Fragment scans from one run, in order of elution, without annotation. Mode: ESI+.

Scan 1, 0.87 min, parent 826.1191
188.0716;257 189.0750;45 203.1399;62 205.0970;127 622.0297;1000 623.0325;160

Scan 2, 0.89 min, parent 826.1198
188.0712;241 205.0970;121 622.0298;1000 623.0331;166

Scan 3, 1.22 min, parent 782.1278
144.0807;1000 145.0832;121 161.1078;242 622.0305;207

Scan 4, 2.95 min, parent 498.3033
86.0981;121 116.0697;67 141.1042;64 156.1134;107 158.0958;51 175.1180;243 183.1131;152 271.1782;156 498.3037;1000

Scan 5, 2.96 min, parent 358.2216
86.0977;315 129.1025;1000 130.0494;146 147.0760;170 209.0911;179 226.1185;274 226.1557;239 244.1282;209 270.1819;133 339.2393;119

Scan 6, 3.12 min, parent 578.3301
129.1015;489 141.1029;548 169.0966;1000 240.1322;314 297.1944;450 337.1863;562 408.2259;192 412.2568;207 505.2752;203 576.3106;193

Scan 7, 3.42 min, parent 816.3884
217.1340;293 245.1299;267 409.2099;126 457.2135;131 556.2740;171 572.2686;220 627.3162;211 669.3206;298 670.3121;119 816.3891;1000

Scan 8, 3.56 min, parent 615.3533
129.1019;309 141.1024;714 169.0969;1000 240.1351;276 260.1972;180 266.1516;329 297.1940;218 337.1874;829 408.2231;199 505.2786;423

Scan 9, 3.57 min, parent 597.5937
129.1018;522 141.1024;755 169.0974;1000 240.1341;303 266.1513;226 297.1915;261 337.1875;638 408.2230;305 505.2819;196 576.3146;373

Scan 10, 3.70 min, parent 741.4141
212.1030;786 324.1189;343 326.1707;234 341.1459;938 423.1887;248 440.2141;1000 539.2844;524 540.2845;236 652.3647;226 741.4153;241

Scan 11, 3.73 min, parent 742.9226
169.1352;266 197.1292;913 296.1978;384 300.1561;621 310.2127;365 381.2874;262 397.2070;1000 409.2806;679 508.3498;288 742.9221;487

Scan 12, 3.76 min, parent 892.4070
229.0945;1000 328.1613;855 344.1460;146 361.1822;152 604.2245;262 628.3421;532 629.3416;201 717.3143;169 791.4064;191 892.4093;225

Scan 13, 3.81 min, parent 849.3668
216.0981;399 244.0933;1000 245.0914;166 343.1616;631 344.1472;331 472.2018;226 587.2296;488 588.2320;139 700.3160;234 849.3662;269

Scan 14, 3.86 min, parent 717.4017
86.0966;136 215.1388;210 243.1328;907 259.0923;174 372.1780;1000 373.1790;204 457.2684;140 485.2590;431 486.2641;188 598.3496;203

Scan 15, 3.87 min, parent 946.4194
342.1302;516 441.1996;291 457.1566;131 585.2164;195 684.2835;1000 685.2882;351 703.3312;177 797.3663;470 798.3705;262 946.4188;527

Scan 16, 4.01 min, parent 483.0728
291.0065;255 325.9510;992 326.9558;178 332.0331;542 347.0565;882 348.0636;572 349.0494;270 383.0103;479 426.0115;182 483.0731;1000

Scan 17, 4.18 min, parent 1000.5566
298.1729;117 308.1603;77 326.1704;159 344.1824;164 397.2424;64 439.2578;131 457.2694;79 544.2976;1000 545.3011;186 1000.5548;324

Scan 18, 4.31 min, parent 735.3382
199.0909;374 227.0874;248 356.1282;328 439.1647;591 440.1685;201 457.1751;1000 458.1789;225 552.2517;303 570.2600;309 735.3360;638

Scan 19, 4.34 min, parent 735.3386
199.0910;353 227.0849;240 356.1272;449 413.1492;143 439.1656;510 457.1753;1000 458.1821;186 552.2512;309 570.2606;314 735.3380;712

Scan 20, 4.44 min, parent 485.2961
84.0827;250 86.0966;675 129.1019;1000 147.0777;308 226.1192;440 244.1296;551 253.1657;587 260.1609;223 270.1918;227 357.2122;219

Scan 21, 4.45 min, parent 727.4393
129.1021;345 147.0745;143 226.1179;144 244.1285;214 260.1590;114 645.9028;79 654.4037;253 654.9095;115 715.4438;88 727.4399;1000

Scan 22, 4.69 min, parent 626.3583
120.0796;87 219.1513;58 231.1146;102 279.1698;43 541.0114;135 622.0334;50 623.0318;1000 624.0353;231

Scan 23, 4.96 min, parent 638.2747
130.0515;153 162.0212;142 177.0330;1000 179.0476;384 233.0579;102 285.1838;157 306.0751;209 308.0939;345 317.1556;137 592.2702;127

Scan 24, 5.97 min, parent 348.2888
231.1010;45 328.2544;34 330.2811;247 331.2812;87 346.2801;38 348.2888;1000

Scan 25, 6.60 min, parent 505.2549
170.0938;169 176.9927;211 195.0027;499 241.1309;449 263.1653;194 311.2605;445 312.2576;124 413.2054;144 503.3608;1000 505.2566;690

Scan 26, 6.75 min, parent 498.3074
120.9660;49 195.0041;136 337.2745;276 361.2741;61 377.2697;75 439.2198;124 457.2331;1000 458.2365;109 473.2039;50

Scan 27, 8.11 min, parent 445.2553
377.2668;184 443.2737;43 443.3363;1000

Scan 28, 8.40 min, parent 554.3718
283.2622;27 554.3738;1000

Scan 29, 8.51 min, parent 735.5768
184.0740;363 185.0759;42 349.2123;195 379.2826;1000 380.2851;218

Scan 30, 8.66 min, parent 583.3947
583.3937;1000

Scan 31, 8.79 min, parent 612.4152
610.3669;25 612.4145;1000

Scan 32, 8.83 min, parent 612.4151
301.2121;44 612.4156;1000

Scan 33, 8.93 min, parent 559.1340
357.0671;48 559.1340;1000

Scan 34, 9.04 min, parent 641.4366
641.4361;1000 641.8235;9

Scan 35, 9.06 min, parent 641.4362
641.3171;8 641.4372;1000

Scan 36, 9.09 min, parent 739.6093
184.0742;450 381.2992;1000 382.3036;233

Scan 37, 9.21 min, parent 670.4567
670.4585;1000

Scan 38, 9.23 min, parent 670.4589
670.4593;1000 670.6359;14

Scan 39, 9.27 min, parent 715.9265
126.0566;207 138.0572;192 144.0674;222 184.0746;1000 186.0770;267 204.0884;314 264.2702;492 265.2737;110 520.5109;201 521.5179;99

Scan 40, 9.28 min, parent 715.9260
126.0563;202 138.0535;65 144.0665;85 184.0741;1000 186.0771;106 204.0870;257 264.2692;357 265.2752;71 282.2790;70 520.5136;167

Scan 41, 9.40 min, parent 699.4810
699.4787;1000

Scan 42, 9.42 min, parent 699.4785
699.3960;24 699.4799;1000

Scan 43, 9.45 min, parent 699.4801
699.4791;1000

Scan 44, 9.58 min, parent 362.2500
136.0733;66 278.1535;89 290.1556;73 291.1642;92 293.1757;68 304.1730;84 306.1864;260 319.1931;202 320.1985;123 362.2504;1000

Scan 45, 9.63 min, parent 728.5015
184.0751;99 307.3076;20 339.2906;71 353.2674;26 728.5017;1000

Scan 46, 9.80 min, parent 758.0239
184.0744;1000 185.0780;40 758.0213;292

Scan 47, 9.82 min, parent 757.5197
125.0002;42 184.0745;1000 185.0763;55 757.5212;893

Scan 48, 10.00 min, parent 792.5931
146.9832;204 184.0737;1000 185.0747;57 186.0803;53 605.5529;511 606.5564;141 607.5620;77 733.5171;109 734.5114;67 792.5912;125

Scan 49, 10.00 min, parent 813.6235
184.0739;1000 185.0767;47 207.9990;126

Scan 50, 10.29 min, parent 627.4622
158.9631;47 284.8159;25 291.1973;105 352.8016;45 624.0402;78 627.4615;1000

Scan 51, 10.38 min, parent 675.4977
184.0742;114 184.8905;45 200.9521;51 337.2374;34 433.2711;151 588.4632;133 589.4661;43 657.4818;46 673.5036;361 675.4974;1000

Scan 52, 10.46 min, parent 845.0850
184.0745;170 226.9500;67 317.8815;65 706.4557;95 843.5808;94 845.0894;1000

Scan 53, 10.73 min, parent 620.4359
393.9744;82 413.9814;111 455.9909;131 475.9933;150 477.9918;174 540.0078;386 541.0140;88 558.0145;164 617.5197;69 620.4337;1000

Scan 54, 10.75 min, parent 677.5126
200.9540;41 435.2842;127 436.2916;39 590.4796;82 609.4508;163 610.4537;89 620.4496;36 659.4904;29 675.5161;52 677.5107;1000

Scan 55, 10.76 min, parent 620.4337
393.9764;93 415.9726;87 455.9931;96 457.9805;56 475.9985;124 477.9901;187 540.0099;450 541.0083;67 558.0185;225 620.4319;1000

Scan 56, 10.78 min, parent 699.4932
226.9533;143 427.2517;127 457.2659;82 559.4763;71 629.4775;143 635.4607;142 636.4609;85 669.4824;521 670.4864;281 699.4929;1000

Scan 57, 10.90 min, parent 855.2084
90.9779;21 252.8757;19 355.0701;28 357.0672;21 358.0687;17 359.0313;24 559.4286;29 620.4296;28 853.6173;19 855.2095;1000

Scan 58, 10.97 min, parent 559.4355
257.2115;41 337.2777;43 557.4867;44 559.4370;1000

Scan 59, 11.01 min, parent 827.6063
335.2187;41 661.4806;90 825.5578;54 825.6017;71 825.7017;192 827.6021;1000

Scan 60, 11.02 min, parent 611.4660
546.4951;46 609.3584;48 609.4136;51 609.7485;67 611.4657;1000

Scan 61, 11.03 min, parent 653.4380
226.9557;49 319.2239;55 585.4497;1000 586.4564;438 587.4594;110 629.7570;46

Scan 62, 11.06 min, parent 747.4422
184.0742;347 611.4678;1000 612.4697;619 613.4728;73

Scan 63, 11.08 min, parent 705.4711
637.4832;1000 638.4866;462 639.4869;106

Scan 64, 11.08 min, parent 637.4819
634.4953;38 637.4819;1000

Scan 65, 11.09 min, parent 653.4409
319.2242;135 337.2677;121 585.4521;1000 586.4532;597

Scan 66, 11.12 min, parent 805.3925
637.4838;1000 638.4857;391 639.4877;110 802.5443;46 803.2052;57

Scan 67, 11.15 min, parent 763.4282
184.0746;49 226.9496;56 637.4831;1000 638.4860;403 639.4895;105 707.5087;54

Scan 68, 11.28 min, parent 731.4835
226.9548;60 560.5021;115 561.4468;107 561.5014;56 562.4491;58 661.5459;50 663.4966;1000 664.5037;411 665.5039;87

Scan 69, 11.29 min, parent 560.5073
559.4605;17 559.5173;224 560.5041;1000

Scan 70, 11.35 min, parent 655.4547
587.4656;1000 588.4713;365 589.4756;81

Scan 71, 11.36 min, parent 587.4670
585.5310;29 587.4661;1000

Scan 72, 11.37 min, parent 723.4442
587.4678;1000 588.4689;345 589.4765;74 663.5005;152 664.4969;51

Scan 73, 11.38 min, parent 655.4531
587.4646;1000 588.4691;392 589.4731;53

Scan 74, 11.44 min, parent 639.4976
311.2973;24 639.4983;1000

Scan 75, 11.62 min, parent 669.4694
601.4825;1000 602.4849;454 603.4904;90 666.5192;92 666.7643;40 667.0992;49 667.4553;170 667.5196;48 667.7881;141

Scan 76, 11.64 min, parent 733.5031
90.9771;78 226.9510;141 601.4838;215 602.4805;75 665.5126;1000 666.5193;423 667.5233;80

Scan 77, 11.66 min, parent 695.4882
158.9678;45 226.9499;102 627.4956;1000 628.5007;585 629.5018;62 692.5281;115 693.4792;47

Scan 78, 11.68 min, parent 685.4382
685.4376;1000

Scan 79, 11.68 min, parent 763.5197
101.0720;1000 102.0733;70 226.9518;51 627.4964;302 628.4948;126 639.5043;60 640.4995;46 691.5325;98 692.5323;718 693.5317;146

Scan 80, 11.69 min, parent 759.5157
101.0720;244 627.4957;111 691.5281;1000 692.5309;476 693.5359;134

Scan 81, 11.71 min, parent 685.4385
685.4382;1000

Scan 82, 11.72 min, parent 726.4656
685.4375;1000 686.4413;511 687.4450;106

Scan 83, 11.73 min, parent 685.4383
685.4381;1000

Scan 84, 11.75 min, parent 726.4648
685.4380;1000 686.4412;512 687.4445;109

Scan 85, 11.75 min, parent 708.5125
495.2673;641 496.2705;308 551.3309;963 552.3281;271 607.3945;1000 608.3990;382 639.4979;217 640.5016;149 663.4573;812 664.4582;292

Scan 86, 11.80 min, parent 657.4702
589.4828;1000 590.4854;396 591.4919;104

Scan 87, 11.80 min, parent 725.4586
589.4822;596 590.4849;302 591.4916;67 654.5114;50 665.5144;71 685.4365;1000 686.4444;387 687.4506;70

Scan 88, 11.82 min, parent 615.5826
615.5010;175 615.5810;1000

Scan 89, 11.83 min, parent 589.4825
309.3308;50 310.3109;107 327.3398;94 587.5482;423 589.4824;1000

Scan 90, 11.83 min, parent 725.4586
90.9793;40 589.4827;1000 590.4862;389 591.4893;89 665.5131;46 685.4359;398 686.4474;207

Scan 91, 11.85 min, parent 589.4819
310.3139;269 587.5499;450 589.4831;1000

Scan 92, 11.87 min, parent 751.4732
615.4965;1000 616.5029;477 617.5006;173

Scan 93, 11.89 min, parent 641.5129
639.3428;55 641.5150;1000

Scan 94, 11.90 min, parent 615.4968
614.5745;9 615.4972;1000 615.5813;179

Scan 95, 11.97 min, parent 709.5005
641.5133;1000 642.5154;414 643.5229;102

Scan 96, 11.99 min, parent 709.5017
641.5117;1000 642.5163;451 643.5161;141 706.4852;48

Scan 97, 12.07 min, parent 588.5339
587.5430;183 588.5358;1000

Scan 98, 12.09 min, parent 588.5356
587.5502;325 588.5345;1000

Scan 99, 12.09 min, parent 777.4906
641.5128;1000 642.5174;419 643.5234;123

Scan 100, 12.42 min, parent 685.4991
617.5134;1000 618.5162;384 619.5159;112 683.4437;51

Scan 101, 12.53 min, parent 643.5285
641.3191;40 643.5264;1000

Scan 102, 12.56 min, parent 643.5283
641.3410;21 643.5272;1000

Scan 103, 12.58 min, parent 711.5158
643.5283;1000 644.5325;471 645.5372;129

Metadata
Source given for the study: food metagenome
Mass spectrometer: maXis
Study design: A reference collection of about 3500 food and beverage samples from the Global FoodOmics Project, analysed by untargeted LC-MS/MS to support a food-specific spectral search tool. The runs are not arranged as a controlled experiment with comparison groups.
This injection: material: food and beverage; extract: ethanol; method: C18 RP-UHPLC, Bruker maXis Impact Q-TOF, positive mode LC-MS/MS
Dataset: Global Foodomics dataset 3500
Keywords: food
